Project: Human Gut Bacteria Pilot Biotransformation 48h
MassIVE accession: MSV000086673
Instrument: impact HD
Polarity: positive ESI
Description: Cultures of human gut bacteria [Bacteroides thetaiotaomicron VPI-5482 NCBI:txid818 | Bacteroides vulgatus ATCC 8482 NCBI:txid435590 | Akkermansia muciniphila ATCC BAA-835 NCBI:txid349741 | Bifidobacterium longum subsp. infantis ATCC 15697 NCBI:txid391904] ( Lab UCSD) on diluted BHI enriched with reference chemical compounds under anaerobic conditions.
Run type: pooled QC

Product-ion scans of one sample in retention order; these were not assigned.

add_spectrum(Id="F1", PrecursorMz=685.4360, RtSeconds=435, mz_values=[284.8161, 685.4355], intensity_values=[1, 100])

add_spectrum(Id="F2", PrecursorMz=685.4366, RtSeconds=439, mz_values=[184.8911, 685.4356], intensity_values=[1, 100])

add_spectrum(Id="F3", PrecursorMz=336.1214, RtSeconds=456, mz_values=[80.9479, 137.1007, 184.8890, 277.1405, 308.0897, 336.1205], intensity_values=[5, 6, 4, 15, 6, 100])

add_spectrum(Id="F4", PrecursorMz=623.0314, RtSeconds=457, mz_values=[176.0659, 196.9942, 331.9514, 351.9612, 352.9388, 353.9600, 373.9688, 393.9704, 395.9612, 413.9779, 415.9710, 455.9863, 475.9937, 477.9886, 540.0059, 558.0198, 621.4077, 623.0331], intensity_values=[5, 4, 5, 6, 4, 4, 4, 16, 9, 5, 6, 9, 12, 38, 83, 22, 4, 100])

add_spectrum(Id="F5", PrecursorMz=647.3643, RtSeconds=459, mz_values=[184.8859, 193.0942, 196.9939, 209.0789, 209.9481, 239.0963, 295.1612, 311.1430, 329.1474, 559.5157, 645.4847, 647.3646], intensity_values=[5, 3, 5, 3, 3, 3, 2, 2, 3, 3, 3, 100])

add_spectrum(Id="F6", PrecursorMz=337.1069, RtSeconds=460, mz_values=[107.9667, 175.0351, 252.2310, 277.1440, 335.1816, 335.2153], intensity_values=[100, 37, 37, 47, 57, 89])

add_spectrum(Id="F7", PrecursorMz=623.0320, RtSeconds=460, mz_values=[196.9962, 289.9438, 331.9541, 349.9754, 351.9588, 393.9719, 413.9733, 415.9730, 455.9851, 457.9800, 475.9951, 477.9890, 540.0043, 541.0093, 542.0137, 558.0145, 621.4147, 623.0317], intensity_values=[4, 6, 5, 4, 5, 12, 16, 14, 14, 4, 9, 35, 84, 6, 5, 20, 6, 100])

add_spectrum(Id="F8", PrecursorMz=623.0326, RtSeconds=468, mz_values=[176.0681, 196.9944, 204.9761, 289.9413, 331.9548, 333.9514, 393.9715, 413.9709, 414.9554, 415.9668, 455.9872, 475.9902, 477.9883, 540.0060, 541.0020, 558.0151, 559.0247, 623.0311], intensity_values=[13, 12, 7, 8, 14, 7, 14, 17, 7, 13, 15, 16, 30, 100, 8, 47, 9, 90])

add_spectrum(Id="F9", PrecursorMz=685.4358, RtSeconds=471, mz_values=[184.8885, 647.3591, 685.4360], intensity_values=[1, 1, 100])

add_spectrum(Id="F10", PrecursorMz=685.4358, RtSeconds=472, mz_values=[685.4362], intensity_values=[100])

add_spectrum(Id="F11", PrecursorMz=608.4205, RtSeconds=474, mz_values=[104.9916, 107.9660, 123.0420, 137.0573, 176.0589, 181.0850, 184.8826, 196.0702, 209.0743, 283.1143, 309.1338, 495.2856, 605.4325, 608.4196], intensity_values=[8, 6, 8, 7, 5, 7, 7, 5, 6, 8, 7, 6, 7, 100])

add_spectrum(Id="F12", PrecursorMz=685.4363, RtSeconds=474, mz_values=[647.3727, 685.4367], intensity_values=[1, 100])

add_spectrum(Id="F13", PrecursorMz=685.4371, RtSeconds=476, mz_values=[685.4376], intensity_values=[100])

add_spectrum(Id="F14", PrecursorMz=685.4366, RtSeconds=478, mz_values=[685.4364], intensity_values=[100])

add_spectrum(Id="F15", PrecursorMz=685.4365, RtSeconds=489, mz_values=[685.4366], intensity_values=[100])

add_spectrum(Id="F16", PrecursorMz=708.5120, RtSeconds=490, mz_values=[176.0661, 251.1301, 439.2043, 495.2645, 496.2744, 497.2680, 551.3309, 552.3341, 553.3384, 554.3446, 607.3918, 608.3928, 609.4005, 663.4564, 664.4538, 665.4686, 705.5245, 708.5053], intensity_values=[5, 3, 17, 67, 36, 4, 94, 27, 5, 4, 100, 39, 6, 86, 35, 11, 5, 4])

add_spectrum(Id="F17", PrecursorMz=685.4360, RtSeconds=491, mz_values=[685.4362], intensity_values=[100])

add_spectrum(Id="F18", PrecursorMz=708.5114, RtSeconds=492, mz_values=[107.9652, 196.9937, 197.0782, 255.1213, 439.2057, 440.1984, 495.2664, 496.2701, 551.3297, 552.3309, 553.3373, 607.3904, 608.3947, 609.4027, 663.4553, 664.4545, 665.4610, 687.4818], intensity_values=[3, 3, 3, 3, 16, 4, 70, 33, 96, 33, 8, 100, 39, 8, 72, 39, 5, 3])

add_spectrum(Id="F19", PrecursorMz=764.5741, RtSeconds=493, mz_values=[101.0713, 102.1278, 103.1303, 495.2624, 607.3883, 685.4363, 686.4388, 687.4487], intensity_values=[3, 41, 2, 2, 4, 100, 27, 5])

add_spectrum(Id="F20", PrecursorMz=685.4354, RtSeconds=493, mz_values=[685.4352], intensity_values=[100])

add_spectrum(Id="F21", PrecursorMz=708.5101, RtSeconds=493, mz_values=[439.2034, 440.2121, 495.2678, 496.2697, 551.3291, 552.3334, 553.3372, 607.3896, 608.3948, 609.3997, 610.4065, 663.4567, 664.4584, 665.4575, 666.4677, 705.3707, 705.4238, 705.5263], intensity_values=[9, 3, 61, 18, 82, 35, 4, 100, 47, 13, 3, 73, 30, 5, 3, 3, 2, 3])

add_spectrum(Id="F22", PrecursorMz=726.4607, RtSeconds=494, mz_values=[685.4356, 686.4390, 687.4426], intensity_values=[100, 47, 11])

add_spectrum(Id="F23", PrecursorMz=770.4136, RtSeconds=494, mz_values=[685.4363, 686.4387, 687.4434], intensity_values=[100, 49, 12])

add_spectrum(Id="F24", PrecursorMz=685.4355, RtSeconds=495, mz_values=[685.4359], intensity_values=[100])

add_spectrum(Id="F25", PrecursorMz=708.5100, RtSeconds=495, mz_values=[107.9666, 196.9929, 439.2032, 495.2658, 496.2678, 497.2756, 524.9711, 551.3279, 552.3345, 553.3369, 607.3896, 608.3953, 609.3968, 663.4539, 664.4575, 665.4593, 705.5256], intensity_values=[3, 4, 10, 79, 27, 6, 2, 100, 31, 5, 94, 52, 15, 82, 31, 7, 4])

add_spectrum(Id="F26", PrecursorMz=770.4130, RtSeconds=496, mz_values=[685.4369, 686.4395, 687.4421, 688.4451], intensity_values=[100, 50, 14, 3])

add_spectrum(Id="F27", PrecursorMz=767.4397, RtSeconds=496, mz_values=[102.1278, 103.1315, 685.4354, 686.4390, 687.4401], intensity_values=[23, 2, 100, 42, 12])

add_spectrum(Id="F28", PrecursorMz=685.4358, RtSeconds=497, mz_values=[685.4355], intensity_values=[100])

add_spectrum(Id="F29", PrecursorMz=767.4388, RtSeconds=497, mz_values=[102.1277, 685.4365, 686.4392, 687.4441], intensity_values=[23, 100, 38, 6])

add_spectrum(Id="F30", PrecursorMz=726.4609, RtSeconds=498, mz_values=[685.4360, 686.4395, 687.4436], intensity_values=[100, 47, 11])

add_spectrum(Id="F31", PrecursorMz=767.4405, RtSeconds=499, mz_values=[102.1281, 685.4362, 686.4395, 687.4410], intensity_values=[26, 100, 35, 8])

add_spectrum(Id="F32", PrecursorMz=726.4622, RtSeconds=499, mz_values=[685.4360, 686.4396, 687.4429], intensity_values=[100, 47, 12])

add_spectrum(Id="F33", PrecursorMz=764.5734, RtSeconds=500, mz_values=[102.1278, 104.9935, 685.4355, 686.4394, 687.4464], intensity_values=[29, 2, 100, 33, 6])

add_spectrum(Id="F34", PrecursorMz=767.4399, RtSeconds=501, mz_values=[102.1278, 103.1306, 685.4357, 686.4401, 687.4419], intensity_values=[22, 2, 100, 42, 10])

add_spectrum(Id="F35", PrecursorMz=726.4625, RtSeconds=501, mz_values=[685.4357, 686.4392, 687.4426], intensity_values=[100, 46, 11])

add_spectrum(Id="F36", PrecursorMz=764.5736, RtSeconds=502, mz_values=[101.0718, 102.1281, 103.1324, 663.4574, 685.4358, 686.4395, 687.4476], intensity_values=[2, 27, 3, 2, 100, 27, 5])

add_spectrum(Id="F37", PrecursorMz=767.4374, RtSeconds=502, mz_values=[102.1273, 103.1300, 685.4345, 686.4381, 687.4437], intensity_values=[25, 2, 100, 37, 10])

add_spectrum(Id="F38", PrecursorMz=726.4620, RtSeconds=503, mz_values=[685.4349, 686.4384, 687.4424], intensity_values=[100, 47, 11])

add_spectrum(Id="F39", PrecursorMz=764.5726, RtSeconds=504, mz_values=[100.1110, 101.0697, 102.1277, 551.3271, 664.4577, 685.4349, 686.4376, 687.4363], intensity_values=[3, 4, 41, 2, 2, 100, 27, 7])

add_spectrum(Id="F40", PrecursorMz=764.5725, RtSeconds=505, mz_values=[102.1280, 103.1301, 685.4372, 686.4415, 687.4396], intensity_values=[40, 2, 100, 31, 6])

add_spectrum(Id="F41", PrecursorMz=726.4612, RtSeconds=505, mz_values=[685.4360, 686.4390, 687.4427, 688.4432], intensity_values=[100, 47, 11, 2])

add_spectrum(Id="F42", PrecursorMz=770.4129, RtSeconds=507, mz_values=[685.4351, 686.4389, 687.4417], intensity_values=[100, 51, 13])

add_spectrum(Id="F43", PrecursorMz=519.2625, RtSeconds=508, mz_values=[123.0407, 162.0504, 165.0512, 176.0676, 255.1135, 269.1366, 363.2781, 517.3062, 517.3685, 519.2622], intensity_values=[3, 3, 4, 6, 3, 4, 4, 5, 12, 100])

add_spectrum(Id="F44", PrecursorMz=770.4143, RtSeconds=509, mz_values=[108.0789, 685.4357, 686.4405, 687.4431], intensity_values=[2, 100, 51, 14])

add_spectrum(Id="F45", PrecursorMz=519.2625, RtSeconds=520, mz_values=[137.0578, 162.0490, 165.0513, 176.0664, 195.1019, 253.1092, 323.1754, 517.3697, 519.2609], intensity_values=[3, 2, 3, 6, 3, 3, 3, 4, 100])

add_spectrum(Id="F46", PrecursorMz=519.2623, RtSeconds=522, mz_values=[176.0684, 223.1117, 253.1445, 271.1183, 320.2584, 517.3600, 519.2611], intensity_values=[11, 4, 4, 4, 4, 6, 100])

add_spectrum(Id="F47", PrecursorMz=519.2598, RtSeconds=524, mz_values=[107.9684, 137.0544, 176.0662, 186.9982, 196.1312, 197.0778, 209.0791, 211.1031, 437.1926, 457.3709, 517.2471, 517.3658, 519.2616], intensity_values=[5, 4, 6, 5, 4, 8, 4, 4, 4, 4, 4, 14, 100])

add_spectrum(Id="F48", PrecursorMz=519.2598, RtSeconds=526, mz_values=[123.0421, 173.0195, 176.0645, 197.0795, 211.1009, 255.1016, 335.1840, 517.3635, 519.2609], intensity_values=[4, 3, 5, 4, 5, 4, 3, 14, 100])

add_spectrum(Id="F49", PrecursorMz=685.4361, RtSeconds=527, mz_values=[685.4348], intensity_values=[100])

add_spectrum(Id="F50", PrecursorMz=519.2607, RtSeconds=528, mz_values=[107.9654, 123.0404, 137.0571, 176.0666, 193.0881, 197.0834, 238.1063, 311.1428, 517.2900, 517.3792, 517.4394, 519.2593], intensity_values=[3, 6, 3, 8, 3, 7, 3, 3, 3, 13, 3, 100])

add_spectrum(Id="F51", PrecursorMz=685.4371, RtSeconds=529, mz_values=[685.4370], intensity_values=[100])

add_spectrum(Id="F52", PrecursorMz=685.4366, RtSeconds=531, mz_values=[685.4368], intensity_values=[100])

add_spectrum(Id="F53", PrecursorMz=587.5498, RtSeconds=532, mz_values=[123.0421, 176.0657, 197.0750, 204.9198, 223.0930, 239.1017, 267.1190, 295.1513, 311.1452, 355.9318, 361.9406, 543.9110, 565.9080, 579.9287, 580.9305, 585.2896, 585.5360, 587.5478], intensity_values=[5, 4, 5, 4, 7, 4, 5, 4, 4, 4, 4, 4, 7, 6, 6, 4, 12, 100])

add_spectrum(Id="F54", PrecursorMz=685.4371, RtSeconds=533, mz_values=[685.4370], intensity_values=[100])

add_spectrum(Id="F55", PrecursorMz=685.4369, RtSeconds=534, mz_values=[685.4368], intensity_values=[100])

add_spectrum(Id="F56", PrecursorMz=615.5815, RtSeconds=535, mz_values=[64.9784, 107.9663, 123.0412, 132.9883, 137.0589, 173.0797, 196.9951, 197.0764, 211.0918, 237.1055, 357.1535, 613.3334, 613.5405, 615.5831], intensity_values=[3, 3, 2, 3, 2, 2, 4, 2, 2, 2, 2, 3, 2, 100])

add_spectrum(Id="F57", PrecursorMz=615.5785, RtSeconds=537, mz_values=[123.0425, 163.0513, 176.0652, 181.0851, 209.0753, 237.1051, 267.1193, 309.1309, 311.1404, 320.2536, 613.5607, 615.5789], intensity_values=[2, 2, 3, 3, 1, 3, 2, 2, 2, 2, 2, 100])

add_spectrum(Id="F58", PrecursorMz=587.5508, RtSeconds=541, mz_values=[107.9671, 123.0421, 176.0688, 196.9939, 237.1113, 255.1156, 309.1666, 318.9240, 319.9203, 355.9259, 503.2676, 529.8925, 565.9093, 579.9258, 585.5407, 587.5519], intensity_values=[4, 5, 7, 5, 4, 3, 3, 7, 4, 3, 3, 4, 10, 10, 11, 100])

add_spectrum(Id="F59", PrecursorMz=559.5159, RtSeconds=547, mz_values=[81.0341, 107.9678, 156.9851, 162.0489, 163.0826, 176.0650, 181.0845, 186.9957, 192.9486, 196.9950, 204.9110, 215.0261, 218.0798, 331.9308, 385.1636, 519.2584, 559.5167], intensity_values=[2, 7, 3, 3, 2, 3, 3, 2, 2, 3, 2, 2, 3, 2, 2, 5, 100])

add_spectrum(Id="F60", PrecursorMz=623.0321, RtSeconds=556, mz_values=[107.9693, 184.8889, 228.9849, 266.8937, 331.9558, 333.9478, 351.9630, 393.9715, 413.9730, 415.9697, 455.9883, 457.9853, 475.9961, 477.9923, 540.0052, 541.0084, 558.0182, 623.0333], intensity_values=[6, 12, 6, 5, 14, 8, 5, 13, 12, 8, 13, 9, 16, 29, 100, 13, 27, 83])

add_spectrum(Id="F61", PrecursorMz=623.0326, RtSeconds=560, mz_values=[90.9776, 104.9920, 158.9649, 172.9802, 186.9951, 200.9539, 214.9681, 226.9550, 228.9842, 240.9678, 254.9832, 268.9989, 393.9699, 475.9901, 477.9920, 540.0080, 558.0234, 623.0330], intensity_values=[9, 42, 8, 64, 63, 6, 17, 5, 21, 43, 100, 33, 9, 6, 15, 33, 8, 41])

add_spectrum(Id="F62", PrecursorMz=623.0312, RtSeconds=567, mz_values=[291.9394, 331.9544, 351.9576, 353.9568, 393.9712, 413.9761, 415.9712, 455.9858, 457.9851, 475.9926, 477.9888, 540.0051, 541.0084, 558.0170, 623.0330], intensity_values=[4, 8, 5, 4, 15, 9, 10, 14, 5, 20, 32, 83, 7, 26, 100])

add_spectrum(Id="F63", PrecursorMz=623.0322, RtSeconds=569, mz_values=[331.9534, 351.9625, 393.9714, 413.9742, 415.9732, 455.9858, 475.9926, 477.9891, 540.0062, 541.0084, 558.0170, 623.0319], intensity_values=[8, 8, 15, 13, 15, 19, 20, 37, 95, 9, 30, 100])

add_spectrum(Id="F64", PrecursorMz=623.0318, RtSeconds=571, mz_values=[289.9445, 331.9540, 351.9595, 393.9712, 413.9770, 415.9731, 455.9874, 457.9831, 475.9929, 477.9883, 478.9860, 540.0065, 541.0079, 558.0173, 623.0319], intensity_values=[6, 8, 9, 15, 15, 11, 16, 5, 17, 32, 5, 93, 9, 34, 100])

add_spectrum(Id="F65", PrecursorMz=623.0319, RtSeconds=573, mz_values=[289.9436, 331.9543, 333.9511, 351.9605, 353.9572, 393.9698, 413.9738, 415.9748, 455.9893, 457.9823, 475.9935, 477.9890, 540.0068, 541.0067, 558.0168, 623.0328], intensity_values=[6, 9, 5, 7, 6, 20, 15, 13, 19, 6, 24, 38, 100, 10, 36, 98])

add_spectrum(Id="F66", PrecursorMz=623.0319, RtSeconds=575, mz_values=[289.9437, 331.9531, 351.9616, 393.9708, 395.9684, 413.9778, 415.9727, 455.9879, 457.9850, 475.9941, 477.9895, 540.0063, 541.0087, 558.0172, 559.0164, 623.0319], intensity_values=[6, 7, 8, 18, 4, 12, 14, 13, 6, 18, 38, 93, 12, 30, 4, 100])
